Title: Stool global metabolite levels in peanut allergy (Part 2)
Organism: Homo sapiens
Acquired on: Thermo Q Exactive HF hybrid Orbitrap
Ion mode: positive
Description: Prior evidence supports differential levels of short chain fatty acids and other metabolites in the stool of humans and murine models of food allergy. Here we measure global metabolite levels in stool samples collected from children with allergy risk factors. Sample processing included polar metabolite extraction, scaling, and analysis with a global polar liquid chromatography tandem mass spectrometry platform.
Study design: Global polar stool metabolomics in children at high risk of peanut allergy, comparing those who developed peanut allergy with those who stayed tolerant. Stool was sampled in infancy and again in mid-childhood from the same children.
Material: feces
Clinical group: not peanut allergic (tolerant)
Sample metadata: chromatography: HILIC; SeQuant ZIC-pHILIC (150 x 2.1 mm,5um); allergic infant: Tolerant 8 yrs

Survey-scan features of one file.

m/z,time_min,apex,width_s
121.774,11.91,1.4e5,30
212.056,11.93,8.3e5,17
434.187,11.93,8.2e5,24
142.087,11.93,5.0e5,15
189.124,11.93,3.3e5,12
117.689,11.93,2.6e5,18
96.081,11.93,2.6e5,9
118.298,11.93,2.1e5,10
118.133,11.96,8.3e5,11
118.392,11.96,7.5e5,21
142.087,11.96,5.3e5,19
269.184,11.96,3.0e5,30
300.344,11.96,2.9e5,18
235.164,11.96,2.8e5,8
299.159,11.96,2.1e5,17
150.059,11.96,2.0e5,13
100.094,11.98,5.1e5,16
82.066,11.98,4.6e5,16
346.159,11.98,2.3e5,11
116.035,11.98,2.3e5,12
212.175,11.98,2.1e5,10
329.172,12.02,8.7e5,20
187.180,12.02,6.9e5,12
72.082,12.02,5.6e5,29
88.040,12.02,4.9e5,20
114.092,12.02,4.6e5,9
101.042,12.02,4.4e5,23
118.065,12.02,4.1e5,7
169.097,12.02,3.9e5,9
460.200,12.02,3.2e5,13
121.094,12.02,3.1e5,16
100.059,12.02,3.0e5,19
342.201,12.02,2.2e5,8
118.124,12.02,1.6e5,19
117.996,12.02,1.4e5,15
278.185,12.07,2.6e5,24
236.183,12.07,2.5e5,67
139.056,12.07,1.6e5,7
231.190,12.07,1.6e5,6
107.871,12.07,1.5e5,13
74.024,12.07,1.5e5,9
86.356,12.07,1.3e5,13
256.136,12.09,3.6e5,20
260.125,12.09,2.0e5,8
117.067,12.09,1.8e5,8
285.143,12.09,1.6e5,13
130.086,12.09,1.6e5,10
274.091,12.09,1.5e5,23
175.072,12.11,7.4e5,16
241.080,12.11,4.4e5,15
216.062,12.11,2.4e5,8
359.180,12.11,1.4e5,10
165.088,12.11,1.4e5,5
187.181,12.13,8.0e5,18
118.135,12.13,3.0e5,20
273.106,12.13,1.7e5,10
418.153,12.13,1.5e5,10
296.133,12.13,1.3e5,8
307.094,12.13,1.3e5,7
266.124,12.16,5.7e5,24
241.083,12.16,3.4e5,17
252.097,12.16,1.9e5,10
76.028,12.16,1.8e5,12
150.059,12.16,1.7e5,9
175.144,12.16,1.6e5,7
252.099,12.16,1.4e5,9
169.098,12.18,4.8e5,14
110.058,12.18,4.4e5,13
276.165,12.18,2.3e5,18
260.123,12.18,1.8e5,20
130.087,12.18,1.3e5,16
142.123,12.18,1.3e5,16
101.080,12.20,6.8e5,12
219.098,12.20,5.2e5,19
266.122,12.20,5.0e5,27
176.056,12.20,4.1e5,18
280.140,12.20,2.9e5,14
249.109,12.20,1.5e5,19
273.109,12.20,1.4e5,5
292.121,12.22,8.1e5,15
219.097,12.22,6.1e5,20
268.139,12.22,3.9e5,18
268.142,12.22,2.8e5,15
278.188,12.22,2.8e5,15
206.101,12.22,2.6e5,16
97.992,12.22,2.6e5,20
135.102,12.22,2.5e5,14
276.168,12.22,2.0e5,12
163.133,12.22,1.6e5,12
176.145,12.24,6.6e5,14
118.065,12.24,5.0e5,6
206.103,12.24,4.7e5,12
130.051,12.24,3.9e5,8
280.137,12.24,3.1e5,18
166.087,12.24,2.5e5,11
329.176,12.24,2.4e5,7
293.180,12.24,2.4e5,12
293.183,12.24,2.2e5,12
146.081,12.24,1.6e5,15
175.145,12.24,1.4e5,7
